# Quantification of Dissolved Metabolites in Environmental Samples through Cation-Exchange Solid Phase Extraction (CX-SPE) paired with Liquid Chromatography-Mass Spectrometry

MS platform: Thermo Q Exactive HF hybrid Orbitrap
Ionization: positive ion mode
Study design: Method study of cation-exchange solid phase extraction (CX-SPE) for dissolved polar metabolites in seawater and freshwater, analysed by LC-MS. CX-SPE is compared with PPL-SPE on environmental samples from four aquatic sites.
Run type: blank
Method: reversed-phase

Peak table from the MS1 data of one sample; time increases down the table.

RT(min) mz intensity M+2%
2.35 343.966 1.0e5 -
2.35 307.945 9.5e4 -
2.36 163.003 2.8e5 -
2.36 343.606 1.1e5 -
2.36 291.445 1.1e5 -
2.36 151.092 1.9e5 -
2.36 425.962 1.2e5 -
2.37 197.097 1.2e5 -
2.37 190.998 1.0e5 -
2.37 120.366 1.0e5 -
2.37 369.288 9.5e4 -
2.37 168.565 9.4e4 -
2.38 407.952 1.1e5 -
2.38 174.993 1.0e5 -
2.38 164.030 9.4e4 -
2.39 104.031 1.4e5 -
2.39 302.952 9.6e4 -
2.39 123.044 4.3e5 -
2.39 190.066 9.7e4 -
2.39 202.029 9.4e4 -
2.40 241.662 1.1e5 -
2.40 101.985 1.0e5 -
2.40 254.946 9.9e4 -
2.40 195.506 9.6e4 -
2.40 177.010 9.6e4 -
2.40 109.023 1.2e5 -
2.41 139.988 1.1e5 -
2.41 260.465 1.1e5 -
2.41 185.490 1.0e5 -
2.41 282.439 9.4e4 -
2.42 158.520 1.6e5 -
2.42 142.596 9.9e4 -
2.42 110.522 1.3e5 -
2.43 436.044 1.1e5 -
2.44 100.025 1.6e5 -
2.44 177.011 1.3e5 -
2.45 92.523 1.3e5 -
2.45 165.046 1.1e5 -
2.46 219.048 3.1e5 -
2.46 103.011 1.1e5 -
2.46 139.988 1.2e5 -
2.46 260.465 1.0e5 -
2.47 156.987 2.3e5 -
2.47 232.978 1.0e5 -
2.48 335.934 1.5e5 -
2.48 291.445 1.0e5 -
2.48 165.985 3.8e5 -
2.48 296.171 1.3e5 -
2.48 163.018 1.1e5 -
2.48 254.946 9.8e4 -
2.48 265.910 9.6e4 -
2.49 110.522 1.1e5 -
2.49 98.995 9.6e4 -
2.49 148.523 9.5e4 -
2.49 104.031 1.3e5 -
2.49 119.683 1.0e5 -
2.49 307.945 1.0e5 -
2.50 231.980 4.8e5 -
2.50 163.003 3.2e5 -
2.50 195.045 1.1e5 -
2.50 109.102 5.1e5 -
2.50 261.092 2.3e5 -
2.50 320.914 1.3e5 -
2.50 376.953 1.1e5 -
2.52 127.076 1.6e5 -
2.52 124.015 1.3e5 -
2.52 337.602 1.1e5 -
2.53 219.048 3.3e5 -
2.53 302.952 1.0e5 -
2.53 91.055 9.5e4 -
2.53 130.967 2.3e5 -
2.54 164.107 2.0e5 -
2.54 168.967 1.0e5 -
2.55 222.531 2.6e5 -
2.55 177.010 1.1e5 -
2.55 110.522 1.3e5 -
2.55 185.050 9.7e4 -
2.55 325.956 9.4e4 -
2.56 136.524 1.1e5 -
2.56 147.990 1.0e5 -
2.56 156.987 1.8e5 -
2.56 436.044 1.1e5 -
2.57 139.988 1.2e5 -
2.58 149.045 1.4e5 -
2.58 185.042 1.4e5 -
2.58 255.030 1.3e5 -
2.58 110.522 1.1e5 -
2.58 163.133 1.1e5 -
2.58 102.533 9.6e4 -
2.58 194.154 4.1e5 -
2.58 167.056 2.1e5 -
2.58 109.023 1.0e5 -
2.59 206.474 1.2e5 -
2.59 190.072 1.0e5 -
2.59 250.051 3.6e5 -
2.59 219.048 3.1e5 -
2.59 298.186 3.0e5 -
2.59 241.662 1.2e5 -
2.59 278.046 1.1e5 -
2.59 274.122 9.7e4 -
